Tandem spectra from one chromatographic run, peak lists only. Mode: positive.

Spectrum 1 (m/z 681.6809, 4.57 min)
59.0652 (0.04); 184.0690 (0.03); 184.0887 (0.08); 344.3490 (1.00); 344.3729 (0.05);
359.1156 (0.11); 490.4355 (0.19); 552.3321 (0.10); 577.5148 (0.17); 580.4475 (0.23);
583.4417 (0.29); 583.4623 (0.03); 594.4411 (0.21); 664.4402 (0.39); 664.4664 (0.29);
664.4873 (0.07); 681.6837 (0.07)

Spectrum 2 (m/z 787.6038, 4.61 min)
173.0413 (0.01); 184.0726 (0.11); 185.0817 (0.01); 285.1669 (0.04); 397.2880 (0.22);
481.2974 (0.01); 588.5391 (0.01); 589.5454 (0.03); 602.5175 (0.01); 607.5453 (0.04);
689.6366 (0.03); 689.6652 (0.01); 707.5546 (0.02); 727.3881 (0.01); 727.5107 (0.01);
729.4936 (0.01); 757.4203 (0.01); 769.5283 (0.01); 769.6072 (0.04); 769.6332 (0.01);
770.4968 (0.01); 787.5990 (1.00)

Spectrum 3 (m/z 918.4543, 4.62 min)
503.1860 (0.81); 831.4252 (0.31); 918.4590 (1.00)

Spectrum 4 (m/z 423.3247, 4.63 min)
88.1101 (0.02); 88.1146 (0.02); 93.0709 (0.02); 155.0160 (0.02); 214.9957 (0.05);
304.1575 (0.03); 324.3250 (0.11); 339.1776 (0.04); 350.3480 (0.01); 388.3278 (0.08);
405.3514 (0.05); 423.3259 (1.00)

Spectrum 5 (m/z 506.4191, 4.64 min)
88.1133 (0.72); 116.1405 (0.03); 123.1191 (0.07); 171.1369 (0.03); 185.1683 (0.03);
366.3377 (0.03); 367.3334 (0.10); 367.3542 (0.05); 433.3901 (0.46); 506.4192 (1.00)

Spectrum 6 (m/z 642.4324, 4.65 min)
71.0896 (0.03); 105.0698 (0.28); 139.1414 (0.09); 239.2362 (0.67); 369.2394 (0.08);
385.2896 (1.00); 487.3352 (0.74); 505.3470 (0.98); 505.3689 (0.53); 601.4582 (0.10);
625.3834 (0.40); 625.4176 (0.69); 625.4389 (0.20); 642.4288 (0.24)

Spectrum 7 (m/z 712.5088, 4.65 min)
88.1130 (0.13); 262.2504 (0.03); 365.2282 (0.01); 365.2450 (0.02); 537.3430 (0.05);
565.3080 (0.02); 597.4780 (0.05); 597.5342 (0.02); 614.5699 (0.05); 694.5491 (0.05);
694.5863 (0.05); 695.4495 (0.09); 712.5056 (1.00)

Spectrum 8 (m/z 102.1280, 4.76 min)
57.0733 (0.01); 58.0689 (0.02); 59.8985 (0.01); 60.0476 (0.35); 60.0843 (0.34);
74.0991 (0.01); 102.1296 (1.00)

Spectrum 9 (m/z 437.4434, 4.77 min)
71.0889 (0.07); 85.1031 (0.09); 88.1139 (0.63); 100.1133 (0.03); 113.1325 (0.04);
128.1527 (0.05); 149.0237 (0.79); 150.0269 (0.31); 150.0452 (0.04); 167.0363 (0.14);
256.9626 (0.07); 275.1775 (0.08); 276.1694 (0.04); 279.1586 (0.08); 280.1700 (0.13);
339.2971 (0.10); 350.3399 (0.18); 391.2870 (0.25); 392.2863 (1.00); 419.3082 (0.12);
420.3158 (0.72); 437.4499 (0.73)

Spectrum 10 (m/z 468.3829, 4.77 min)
88.1104 (0.05); 88.1169 (0.11); 89.0613 (0.07); 133.0863 (0.28); 177.1091 (0.17);
177.1219 (0.05); 283.1748 (1.00); 381.2552 (0.04); 408.3495 (0.30); 408.3667 (0.14);
410.3634 (0.23); 426.3483 (0.24); 427.3475 (0.49); 433.4073 (0.16); 451.3633 (0.69);
451.4161 (0.12)

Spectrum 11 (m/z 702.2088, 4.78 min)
147.0600 (0.07); 184.0717 (0.07); 223.0614 (0.19); 264.2694 (0.35); 265.2462 (0.06);
265.2678 (0.12); 281.0508 (0.21); 297.0766 (0.16); 339.2851 (0.13); 341.0221 (0.18);
355.0717 (0.86); 364.2698 (0.26); 369.2162 (0.07); 371.0990 (1.00); 419.2475 (0.07);
429.0904 (0.66); 445.1039 (0.40); 445.1282 (0.34); 617.4537 (0.07); 667.1700 (0.37);
683.5895 (0.19); 684.5825 (0.76)

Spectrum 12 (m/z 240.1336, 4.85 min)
84.0833 (0.06); 85.0416 (0.53); 89.0633 (0.09); 102.0976 (0.07); 111.0589 (0.10);
127.0871 (1.00); 133.0850 (0.05); 149.0201 (0.14); 156.0868 (0.12); 163.0784 (0.09);
164.0785 (0.09); 177.0521 (0.12); 195.1260 (0.16); 198.0787 (0.13); 198.0946 (0.07);
198.1214 (0.16); 205.1144 (0.17); 223.1166 (0.21); 223.1571 (0.05)

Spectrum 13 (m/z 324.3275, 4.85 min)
83.1077 (0.01); 86.0931 (0.02); 86.1017 (0.01); 88.1141 (0.02); 101.0627 (0.02);
102.1257 (0.01); 127.0858 (0.02); 138.0267 (0.01); 155.0508 (0.01); 180.0763 (0.01);
201.0085 (0.02); 222.1279 (0.01); 223.1071 (0.06); 223.1198 (0.01); 237.1769 (0.02);
282.1836 (0.05); 282.2049 (0.02); 307.1734 (0.03); 324.3246 (1.00)

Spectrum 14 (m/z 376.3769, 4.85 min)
57.0770 (0.03); 83.0869 (0.04); 88.1134 (0.13); 89.0627 (0.08); 98.9785 (0.03);
107.0725 (0.12); 109.0968 (0.02); 134.0646 (0.04); 256.9648 (0.12); 293.1554 (0.07);
316.0115 (0.06); 316.0479 (0.07); 317.1906 (0.07); 341.3029 (0.16); 359.3026 (0.04);
359.3209 (0.09); 359.3524 (1.00); 376.3799 (0.10)

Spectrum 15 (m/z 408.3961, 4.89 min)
71.0876 (0.03); 113.1328 (0.03); 149.0232 (1.00); 167.0337 (0.14); 261.1506 (0.03);
279.1591 (0.10); 334.3151 (0.02); 391.2836 (0.50); 391.3708 (0.03); 408.3962 (0.23)

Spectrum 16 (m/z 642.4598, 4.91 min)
105.0706 (0.12); 385.2991 (0.07); 505.3519 (0.08); 519.3381 (0.02); 607.4069 (0.02);
625.4104 (1.00)

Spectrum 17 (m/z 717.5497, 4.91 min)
124.9970 (0.01); 184.0734 (0.30); 459.2404 (0.01); 503.4520 (0.02); 515.2841 (0.01);
530.3134 (0.01); 559.3207 (0.01); 559.3386 (0.01); 575.3293 (0.02); 602.5236 (0.01);
610.2375 (0.01); 610.2724 (0.01); 671.4492 (0.02); 699.5410 (0.01); 699.5776 (0.01);
715.2773 (0.01); 715.2925 (0.01); 717.5518 (1.00)

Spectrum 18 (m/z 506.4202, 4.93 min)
81.0706 (0.02); 88.1132 (0.67); 116.1036 (0.01); 116.1480 (0.02); 123.1144 (0.07);
124.1235 (0.03); 196.1370 (0.02); 326.9782 (0.02); 366.3331 (0.06); 367.3387 (0.03);
391.3075 (0.03); 432.3585 (0.02); 432.3757 (0.07); 433.3510 (0.02); 433.3893 (0.44);
453.2061 (0.02); 453.2452 (0.02); 506.4182 (1.00)

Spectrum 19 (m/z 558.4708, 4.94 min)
88.1141 (1.00); 151.0916 (0.05); 292.2027 (0.16); 373.2432 (0.36); 540.4563 (0.14)

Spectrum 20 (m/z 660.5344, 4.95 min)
88.1130 (0.09); 125.0064 (0.02); 184.0737 (0.48); 313.2791 (0.02); 366.3309 (0.02);
443.3680 (0.20); 519.4489 (0.02); 545.4388 (0.05); 555.3892 (0.02); 555.4254 (0.04);
555.4457 (0.02); 561.4778 (0.01); 573.4299 (0.11); 660.5292 (1.00)

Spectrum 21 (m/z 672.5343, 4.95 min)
149.0749 (0.03); 282.2811 (0.05); 307.2281 (0.02); 307.2479 (0.03); 366.3392 (0.14);
396.2958 (0.02); 425.3568 (0.02); 432.3123 (0.26); 443.3658 (1.00); 555.3978 (0.09);
555.4188 (0.26); 573.4290 (0.40)

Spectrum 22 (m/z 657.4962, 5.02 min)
59.0633 (0.05); 267.1219 (0.01); 392.3615 (0.02); 413.2668 (0.04); 469.3498 (0.01);
469.3814 (0.18); 581.4167 (0.06); 581.4559 (0.02); 598.3868 (0.06); 599.4451 (0.12);
655.4164 (0.02); 657.4955 (1.00)

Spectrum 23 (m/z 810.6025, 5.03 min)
184.0725 (0.01); 285.2491 (0.01); 391.2882 (0.01); 533.4954 (0.01); 551.4988 (0.01);
623.5089 (0.02); 624.5131 (0.03); 625.5124 (0.23); 669.5385 (0.01); 669.5637 (0.01);
695.4994 (0.01); 710.5905 (0.01); 725.4769 (0.01); 730.5872 (0.02); 751.5048 (0.01);
751.5281 (0.01); 751.5638 (0.01); 752.5353 (0.01); 792.6380 (0.01); 793.4843 (0.01);
808.0089 (0.01); 810.6037 (1.00)

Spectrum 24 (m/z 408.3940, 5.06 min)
57.0718 (0.02); 71.0870 (0.03); 113.1335 (0.04); 149.0230 (1.00); 167.0346 (0.16);
261.1515 (0.04); 279.1599 (0.10); 334.3107 (0.03); 391.2862 (0.59); 391.3690 (0.03);
408.3966 (0.25)

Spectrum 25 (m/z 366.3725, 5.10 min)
55.0560 (0.01); 88.0817 (0.01); 88.1135 (0.09); 102.0956 (0.01); 201.0417 (0.03);
223.1159 (0.02); 264.1811 (0.01); 265.1636 (0.01); 279.0951 (0.24); 282.1829 (0.01);
283.1389 (0.02); 283.1810 (0.01); 284.2949 (0.41); 306.1541 (0.02); 324.1914 (0.02);
366.3727 (1.00)

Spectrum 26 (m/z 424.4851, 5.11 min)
59.0648 (0.03); 84.0828 (0.02); 88.1137 (0.01); 89.0624 (0.02); 133.0847 (0.04);
165.0930 (0.01); 177.1126 (0.01); 203.1079 (0.02); 208.1600 (0.01); 214.2619 (0.03);
228.2668 (0.01); 239.1491 (0.14); 242.2857 (0.03); 256.2935 (0.01); 256.3128 (0.01);
325.2775 (0.01); 325.2934 (0.01); 341.1969 (0.02); 389.3848 (0.01); 407.3393 (0.09);
407.4050 (0.01); 424.4865 (1.00)

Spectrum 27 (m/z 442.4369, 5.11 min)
59.0633 (0.56); 88.1144 (0.04); 102.1257 (0.02); 165.0871 (0.05); 355.2306 (0.01);
384.2535 (0.02); 425.2578 (0.02); 442.4380 (1.00)

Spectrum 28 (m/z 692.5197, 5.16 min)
184.0708 (0.10); 282.2807 (0.28); 313.2670 (0.05); 328.9527 (0.05); 382.2090 (0.03);
413.2678 (0.03); 414.2654 (0.04); 454.2572 (0.03); 551.5050 (0.07); 577.5148 (0.91);
634.5046 (0.14); 675.4734 (0.04); 675.5022 (0.02); 692.5205 (1.00)

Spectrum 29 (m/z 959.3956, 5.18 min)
518.5032 (0.35); 533.3926 (0.11); 627.1721 (0.58); 631.2111 (0.70); 896.4453 (0.56);
899.4708 (0.98); 899.5025 (0.79); 899.5313 (1.00)

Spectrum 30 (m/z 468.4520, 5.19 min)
59.0629 (0.29); 88.1143 (0.05); 89.0625 (0.07); 102.1327 (0.01); 133.0896 (0.02);
177.1106 (0.06); 180.1761 (0.05); 283.1803 (0.34); 381.3212 (0.03); 450.4105 (0.02);
451.3551 (0.13); 451.3779 (0.10); 468.4513 (1.00)

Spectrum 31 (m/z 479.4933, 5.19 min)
88.1134 (1.00); 89.1164 (0.20); 340.3611 (0.03); 479.4949 (0.49)

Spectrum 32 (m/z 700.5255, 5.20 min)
146.9806 (0.10); 184.0750 (0.13); 280.2636 (0.99); 282.2799 (0.91); 306.2762 (0.17);
308.2968 (0.07); 313.2606 (0.04); 495.4384 (0.22); 517.4229 (0.52); 517.4631 (0.04);
574.4937 (0.06); 641.4200 (1.00)

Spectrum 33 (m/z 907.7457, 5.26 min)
444.3750 (0.04); 517.4739 (1.00); 647.5078 (0.03)

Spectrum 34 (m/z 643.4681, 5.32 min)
149.0750 (0.08); 365.3397 (0.03); 513.4070 (1.00); 625.4607 (0.30); 626.4201 (0.03);
643.4714 (0.38)

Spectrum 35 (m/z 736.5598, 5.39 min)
184.0740 (0.20); 311.2574 (0.04); 595.4714 (0.56); 678.5057 (1.00)

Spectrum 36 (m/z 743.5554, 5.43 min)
184.0737 (0.04); 287.2374 (0.01); 306.2737 (0.01); 306.2859 (0.01); 308.2916 (0.01);
341.3054 (0.02); 342.3041 (0.01); 352.3575 (0.06); 353.3622 (0.06); 405.2498 (0.01);
560.5049 (0.02); 599.5015 (0.02); 600.5032 (0.25); 602.5212 (0.03); 628.5361 (0.12);
645.4835 (0.02); 645.5695 (0.02); 680.5378 (0.03); 684.4197 (0.03); 684.4900 (0.01);
726.5321 (0.10); 743.5465 (1.00)

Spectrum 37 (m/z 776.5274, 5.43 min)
184.0731 (0.48); 185.0753 (0.07); 223.0641 (0.05); 266.9966 (0.07); 281.0500 (0.11);
297.0815 (0.06); 341.0173 (0.12); 355.0709 (0.23); 371.1011 (0.29); 429.0880 (0.12);
445.1238 (0.16); 503.1076 (0.13); 589.5148 (0.16); 590.5250 (0.21); 591.5251 (1.00);
593.4515 (0.24); 635.5020 (0.05); 661.5934 (0.04); 661.6196 (0.08); 717.4420 (0.29);
741.1899 (0.12); 741.2214 (0.04)

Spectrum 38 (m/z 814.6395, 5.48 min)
184.0742 (0.33); 185.0772 (0.05); 264.2679 (0.04); 285.2442 (0.04); 536.5179 (0.03);
537.5137 (0.05); 553.5225 (0.04); 555.5215 (0.05); 601.5149 (0.02); 616.5683 (0.06);
625.5180 (0.05); 627.5359 (0.15); 628.5363 (0.18); 629.5420 (1.00); 634.5711 (0.12);
652.5975 (0.03); 727.4593 (0.04); 734.6088 (0.27); 754.4915 (0.03); 755.5319 (0.02);
756.5432 (0.22); 796.6271 (0.25)

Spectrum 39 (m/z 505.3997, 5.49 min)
58.0697 (0.01); 59.0627 (0.27); 123.1187 (0.03); 149.0252 (0.03); 432.3738 (0.03);
432.3949 (0.02); 505.3982 (1.00)

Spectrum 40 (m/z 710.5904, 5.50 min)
184.0706 (0.11); 252.2643 (0.05); 264.2679 (0.31); 282.2803 (0.05); 482.3241 (0.03);
519.4799 (0.09); 519.4979 (0.06); 521.4583 (0.24); 527.4616 (0.19); 530.5110 (0.04);
530.5398 (0.10); 532.5417 (0.04); 548.5582 (0.05); 569.4487 (0.05); 569.5127 (0.04);
595.4842 (0.04); 598.4860 (0.06); 612.4938 (0.02); 651.4401 (0.05); 651.4685 (0.03);
693.5029 (0.04); 710.5929 (1.00)

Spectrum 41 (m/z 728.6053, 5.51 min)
184.0729 (1.00); 264.2690 (0.20); 282.2812 (0.03); 308.2926 (0.03); 339.2890 (0.08);
390.2761 (0.04); 523.4640 (0.04); 530.5333 (0.08); 545.4483 (0.09); 548.5432 (0.22);
566.5480 (0.03); 599.5046 (0.29); 668.4378 (0.03); 669.4386 (0.16); 710.5864 (0.54);
711.5014 (0.03); 726.1883 (0.04)

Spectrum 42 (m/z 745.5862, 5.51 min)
184.0733 (0.25); 308.2939 (0.03); 309.2978 (0.02); 311.2620 (0.02); 312.2594 (0.02);
338.2739 (0.01); 339.2975 (0.03); 340.3006 (0.01); 403.1569 (0.01); 604.4705 (0.01);
604.5242 (0.03); 604.5603 (0.01); 630.5505 (0.01); 682.5685 (0.02); 685.4169 (0.03);
686.4144 (0.01); 686.4865 (0.01); 700.5811 (0.01); 727.5048 (0.01); 727.5591 (0.07);
728.5349 (0.03); 745.5787 (1.00)

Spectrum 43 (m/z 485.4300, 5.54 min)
59.0621 (0.31); 88.1149 (0.17); 425.0414 (0.05); 450.4764 (0.05); 467.3395 (0.03);
468.3241 (0.11); 485.4281 (1.00)

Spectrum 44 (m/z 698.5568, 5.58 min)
250.2524 (0.04); 262.2535 (0.38); 264.2680 (0.03); 280.2651 (0.05); 470.2778 (0.02);
488.4841 (0.03); 500.4859 (0.13); 502.4975 (0.04); 518.4918 (0.40); 536.5045 (0.05);
572.4649 (0.05); 680.5418 (1.00); 681.4344 (0.03); 698.5474 (0.50)

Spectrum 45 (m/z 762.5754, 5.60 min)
184.0728 (0.05); 577.5185 (1.00); 621.4872 (0.36); 704.5218 (0.19)

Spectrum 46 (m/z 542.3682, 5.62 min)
194.9586 (0.05); 196.9761 (0.06); 222.9917 (0.06); 225.0055 (0.39); 235.0244 (0.13);
237.0466 (0.08); 253.0362 (0.22); 477.2913 (0.03); 478.4228 (0.06); 495.2986 (0.04);
507.3352 (1.00); 507.4115 (0.02); 524.3491 (0.07); 524.4707 (0.06); 525.3450 (0.06);
525.3632 (0.02); 525.3956 (0.03); 525.4538 (0.06)

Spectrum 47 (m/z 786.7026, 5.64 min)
184.0728 (0.05); 367.3366 (0.10); 385.3460 (0.04); 402.3754 (0.02); 601.5189 (1.00);
645.4908 (0.02); 728.5248 (0.04)

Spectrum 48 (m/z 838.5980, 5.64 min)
184.0740 (0.05); 561.5266 (0.05); 578.5278 (0.04); 579.5375 (0.04); 651.5355 (0.05);
652.5377 (0.06); 653.5467 (0.93); 695.5029 (0.06); 696.5052 (0.12); 697.5097 (1.00);
758.6110 (0.06); 780.5534 (0.32)

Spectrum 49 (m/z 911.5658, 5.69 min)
283.0169 (0.02); 341.3131 (0.01); 519.4809 (0.03); 519.5019 (0.01); 520.4912 (0.13);
521.4913 (0.07); 617.5744 (0.01); 629.5417 (0.01); 629.5663 (0.01); 651.5326 (0.32);
651.5956 (0.01); 657.3349 (0.01); 726.5447 (0.03); 780.5731 (0.02); 831.6776 (0.02);
849.5004 (0.01); 911.5571 (1.00)

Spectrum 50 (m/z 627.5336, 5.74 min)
149.0746 (0.02); 203.1797 (0.02); 261.1290 (0.01); 269.2285 (0.01); 341.3059 (0.18);
378.3744 (0.02); 395.3153 (0.01); 403.3555 (0.01); 420.3835 (0.08); 497.4135 (0.51);
609.4661 (0.26); 627.5324 (1.00)

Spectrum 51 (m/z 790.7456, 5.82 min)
369.3520 (0.05); 603.5353 (0.16); 604.5389 (0.20); 605.5416 (1.00); 649.5128 (0.03)

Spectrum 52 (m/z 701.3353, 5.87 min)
125.0003 (0.02); 184.0729 (1.00); 264.2672 (0.12); 265.2726 (0.07); 282.2811 (0.02);
363.2413 (0.06); 503.4739 (0.02); 503.4971 (0.07); 520.5208 (0.08); 521.5072 (0.22);
539.5188 (0.02); 575.5124 (0.03); 603.5388 (0.03); 682.5419 (0.03); 683.5264 (0.02);
683.5670 (0.41); 699.3300 (0.04)

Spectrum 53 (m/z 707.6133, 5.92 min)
124.9999 (0.05); 184.0736 (1.00); 185.0766 (0.31); 186.0774 (0.04); 578.5244 (0.03);
705.2833 (0.06)

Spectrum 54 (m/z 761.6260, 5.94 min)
184.0733 (1.00); 185.0766 (0.13); 576.5057 (0.08); 604.5375 (0.08); 620.4789 (0.03);
620.5332 (0.08); 703.5746 (0.89); 759.1547 (0.03)

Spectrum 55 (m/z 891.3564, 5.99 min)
613.5571 (0.08); 614.5591 (0.47); 629.5517 (0.08); 630.5547 (0.11); 631.5582 (0.33);
705.5796 (0.11); 706.5852 (1.00); 874.5895 (0.23); 891.3566 (0.58)

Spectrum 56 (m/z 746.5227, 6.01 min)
184.0732 (0.08); 185.0767 (0.02); 264.2681 (0.01); 310.2745 (0.06); 311.2581 (0.04);
339.2901 (0.34); 359.2577 (0.01); 361.2730 (0.01); 362.2456 (0.14); 385.2739 (0.29);
408.2514 (0.03); 436.2813 (0.01); 506.2878 (0.01); 508.2830 (0.02); 548.4761 (0.01);
549.4802 (0.02); 561.5228 (0.04); 605.4917 (0.11); 728.5145 (0.03); 728.5734 (0.01);
744.1393 (0.01); 746.5269 (1.00)

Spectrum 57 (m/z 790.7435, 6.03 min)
184.0732 (0.16); 369.3516 (0.54); 404.3898 (0.20); 591.5354 (0.03); 603.5335 (0.13);
604.5379 (0.16); 605.5420 (1.00); 649.5212 (0.31); 707.5435 (0.03); 732.5540 (0.06)

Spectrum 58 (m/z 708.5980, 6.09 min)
86.0982 (0.02); 125.0007 (0.04); 184.0734 (1.00); 185.0765 (0.44); 186.0778 (0.22);
706.2849 (0.05)

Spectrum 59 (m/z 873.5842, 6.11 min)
184.0711 (0.08); 269.2310 (0.02); 613.5546 (1.00); 688.6306 (0.03); 873.5849 (0.28)

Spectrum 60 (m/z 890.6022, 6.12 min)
613.5547 (0.74); 630.5494 (0.04); 705.5815 (0.98); 790.6564 (0.04); 792.6688 (0.11);
807.5696 (0.03); 810.6750 (0.05); 832.5792 (0.11); 873.5817 (0.32); 890.5912 (1.00)

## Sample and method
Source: Mus musculus
Study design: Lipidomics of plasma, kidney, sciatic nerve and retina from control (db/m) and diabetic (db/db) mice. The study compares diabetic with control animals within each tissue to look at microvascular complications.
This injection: material: sciatic nerve; enos background: +/+; health: control; genotype: db/m
Data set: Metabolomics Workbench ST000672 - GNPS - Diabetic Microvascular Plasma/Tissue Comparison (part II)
